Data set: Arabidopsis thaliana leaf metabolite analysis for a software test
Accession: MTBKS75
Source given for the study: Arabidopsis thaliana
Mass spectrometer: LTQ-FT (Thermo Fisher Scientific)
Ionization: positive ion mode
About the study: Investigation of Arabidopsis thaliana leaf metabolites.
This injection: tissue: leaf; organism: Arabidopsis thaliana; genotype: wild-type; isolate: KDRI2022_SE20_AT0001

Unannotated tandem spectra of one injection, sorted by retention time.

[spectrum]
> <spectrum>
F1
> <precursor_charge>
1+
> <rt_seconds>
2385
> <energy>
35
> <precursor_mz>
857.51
|| m/z (Th) || RelativeIntensity ||
|| 502.44 || 8 ||
|| 521.23 || 4 ||
|| 533.39 || 84 ||
|| 534.29 || 10 ||
|| 564.48 || 6 ||
|| 565.39 || 38 ||
|| 695.22 || 6 ||
|| 731.02 || 6 ||
|| 769.31 || 4 ||
|| 771.41 || 11 ||
|| 773.50 || 6 ||
|| 787.37 || 10 ||
|| 806.34 || 11 ||
|| 807.35 || 9 ||
|| 813.47 || 92 ||
|| 828.11 || 8 ||
|| 838.50 || 15 ||
|| 839.43 || 100 ||

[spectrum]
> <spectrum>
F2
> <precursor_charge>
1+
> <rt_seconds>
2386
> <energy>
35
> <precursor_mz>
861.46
|| m/z (Th) || RelativeIntensity ||
|| 357.21 || 22 ||
|| 515.32 || 30 ||
|| 523.21 || 21 ||
|| 533.18 || 37 ||
|| 569.28 || 19 ||
|| 579.17 || 93 ||
|| 580.23 || 36 ||
|| 605.22 || 98 ||
|| 619.28 || 27 ||
|| 647.29 || 29 ||
|| 648.26 || 43 ||
|| 665.38 || 23 ||
|| 689.28 || 100 ||
|| 703.36 || 19 ||
|| 775.34 || 43 ||
|| 813.32 || 19 ||
|| 829.41 || 37 ||
|| 843.37 || 63 ||

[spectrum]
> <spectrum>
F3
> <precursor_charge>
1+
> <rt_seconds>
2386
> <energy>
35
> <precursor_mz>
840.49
|| m/z (Th) || RelativeIntensity ||
|| 329.33 || 9 ||
|| 350.35 || 6 ||
|| 421.37 || 7 ||
|| 533.23 || 65 ||
|| 534.35 || 100 ||
|| 547.17 || 48 ||
|| 548.19 || 50 ||
|| 606.27 || 9 ||
|| 614.29 || 8 ||
|| 642.34 || 9 ||
|| 678.26 || 10 ||
|| 712.37 || 7 ||
|| 720.09 || 8 ||
|| 758.52 || 10 ||
|| 765.92 || 7 ||
|| 768.83 || 11 ||
|| 808.28 || 9 ||
|| 822.40 || 10 ||

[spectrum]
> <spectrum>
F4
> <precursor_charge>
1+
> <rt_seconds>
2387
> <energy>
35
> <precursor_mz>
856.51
|| m/z (Th) || RelativeIntensity ||
|| 424.39 || 5 ||
|| 502.40 || 9 ||
|| 503.34 || 11 ||
|| 516.75 || 4 ||
|| 532.45 || 8 ||
|| 533.27 || 24 ||
|| 564.35 || 22 ||
|| 565.25 || 15 ||
|| 643.41 || 7 ||
|| 659.15 || 7 ||
|| 695.50 || 5 ||
|| 717.71 || 5 ||
|| 781.83 || 6 ||
|| 787.51 || 4 ||
|| 806.36 || 57 ||
|| 824.49 || 6 ||
|| 838.30 || 100 ||
|| 838.95 || 5 ||

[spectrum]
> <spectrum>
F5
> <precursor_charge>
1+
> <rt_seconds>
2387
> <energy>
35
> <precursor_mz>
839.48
|| m/z (Th) || RelativeIntensity ||
|| 275.22 || 5 ||
|| 329.15 || 8 ||
|| 533.28 || 100 ||
|| 534.36 || 5 ||
|| 547.30 || 55 ||
|| 548.52 || 6 ||
|| 559.03 || 13 ||
|| 561.32 || 6 ||
|| 595.09 || 5 ||
|| 596.16 || 5 ||
|| 613.87 || 4 ||
|| 659.45 || 4 ||
|| 677.43 || 13 ||
|| 800.64 || 6 ||
|| 810.80 || 5 ||
|| 811.93 || 4 ||
|| 820.55 || 5 ||
|| 821.36 || 10 ||

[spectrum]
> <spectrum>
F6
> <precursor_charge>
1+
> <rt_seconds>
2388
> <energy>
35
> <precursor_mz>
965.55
|| m/z (Th) || RelativeIntensity ||
|| 544.73 || 34 ||
|| 547.30 || 20 ||
|| 566.06 || 20 ||
|| 567.00 || 18 ||
|| 622.45 || 23 ||
|| 623.36 || 47 ||
|| 640.19 || 51 ||
|| 641.40 || 100 ||
|| 667.38 || 20 ||
|| 695.34 || 18 ||
|| 727.49 || 25 ||
|| 803.34 || 44 ||
|| 831.60 || 20 ||
|| 852.44 || 24 ||
|| 879.74 || 34 ||
|| 907.54 || 21 ||
|| 933.33 || 24 ||
|| 947.50 || 93 ||

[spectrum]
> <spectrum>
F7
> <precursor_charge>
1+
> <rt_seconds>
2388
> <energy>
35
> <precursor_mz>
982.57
|| m/z (Th) || RelativeIntensity ||
|| 367.45 || 4 ||
|| 541.35 || 5 ||
|| 547.21 || 5 ||
|| 565.32 || 6 ||
|| 621.44 || 44 ||
|| 622.45 || 29 ||
|| 639.28 || 100 ||
|| 640.39 || 64 ||
|| 657.29 || 24 ||
|| 658.42 || 17 ||
|| 780.43 || 4 ||
|| 783.29 || 5 ||
|| 801.30 || 11 ||
|| 802.34 || 18 ||
|| 819.39 || 24 ||
|| 820.37 || 7 ||
|| 963.48 || 19 ||
|| 964.32 || 19 ||

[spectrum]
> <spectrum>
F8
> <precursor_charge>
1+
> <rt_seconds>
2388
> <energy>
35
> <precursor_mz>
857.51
|| m/z (Th) || RelativeIntensity ||
|| 347.26 || 5 ||
|| 502.39 || 4 ||
|| 533.26 || 45 ||
|| 547.21 || 3 ||
|| 565.25 || 33 ||
|| 639.43 || 4 ||
|| 695.30 || 6 ||
|| 769.71 || 2 ||
|| 771.38 || 10 ||
|| 787.51 || 4 ||
|| 806.33 || 7 ||
|| 807.36 || 10 ||
|| 813.49 || 100 ||
|| 825.63 || 3 ||
|| 838.35 || 10 ||
|| 839.47 || 59 ||

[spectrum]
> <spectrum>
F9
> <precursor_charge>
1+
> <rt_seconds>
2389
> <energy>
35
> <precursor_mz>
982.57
|| m/z (Th) || RelativeIntensity ||
|| 451.44 || 4 ||
|| 527.26 || 8 ||
|| 533.37 || 4 ||
|| 621.20 || 49 ||
|| 622.41 || 25 ||
|| 639.32 || 100 ||
|| 640.30 || 46 ||
|| 657.34 || 33 ||
|| 658.23 || 7 ||
|| 681.52 || 6 ||
|| 689.42 || 5 ||
|| 801.35 || 20 ||
|| 802.45 || 16 ||
|| 819.25 || 29 ||
|| 820.15 || 9 ||
|| 893.48 || 5 ||
|| 963.33 || 25 ||
|| 964.38 || 25 ||

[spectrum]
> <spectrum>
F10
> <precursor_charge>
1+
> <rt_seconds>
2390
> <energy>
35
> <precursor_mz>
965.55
|| m/z (Th) || RelativeIntensity ||
|| 350.54 || 23 ||
|| 537.52 || 14 ||
|| 621.70 || 20 ||
|| 623.43 || 32 ||
|| 627.26 || 31 ||
|| 641.27 || 100 ||
|| 741.24 || 11 ||
|| 802.13 || 18 ||
|| 803.42 || 41 ||
|| 831.73 || 13 ||
|| 852.49 || 29 ||
|| 858.17 || 11 ||
|| 867.82 || 12 ||
|| 879.35 || 18 ||
|| 880.45 || 13 ||
|| 929.25 || 16 ||
|| 937.96 || 11 ||
|| 947.62 || 14 ||

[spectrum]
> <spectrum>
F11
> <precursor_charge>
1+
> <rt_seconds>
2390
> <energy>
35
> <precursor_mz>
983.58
|| m/z (Th) || RelativeIntensity ||
|| 405.32 || 26 ||
|| 491.18 || 29 ||
|| 502.28 || 100 ||
|| 573.34 || 45 ||
|| 622.09 || 35 ||
|| 623.28 || 39 ||
|| 640.47 || 64 ||
|| 658.35 || 97 ||
|| 681.41 || 38 ||
|| 691.23 || 27 ||
|| 705.17 || 33 ||
|| 731.47 || 39 ||
|| 760.99 || 50 ||
|| 821.46 || 60 ||
|| 855.28 || 51 ||
|| 867.26 || 48 ||
|| 895.27 || 53 ||
|| 925.72 || 68 ||

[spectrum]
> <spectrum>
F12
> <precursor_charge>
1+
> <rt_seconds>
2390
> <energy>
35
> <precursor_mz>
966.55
|| m/z (Th) || RelativeIntensity ||
|| 478.35 || 22 ||
|| 481.30 || 29 ||
|| 559.61 || 23 ||
|| 562.59 || 33 ||
|| 592.31 || 46 ||
|| 628.49 || 26 ||
|| 641.63 || 19 ||
|| 642.39 || 25 ||
|| 674.46 || 17 ||
|| 688.42 || 23 ||
|| 739.40 || 36 ||
|| 750.30 || 28 ||
|| 786.69 || 30 ||
|| 804.55 || 41 ||
|| 852.70 || 75 ||
|| 862.55 || 61 ||
|| 880.56 || 100 ||
|| 881.66 || 26 ||
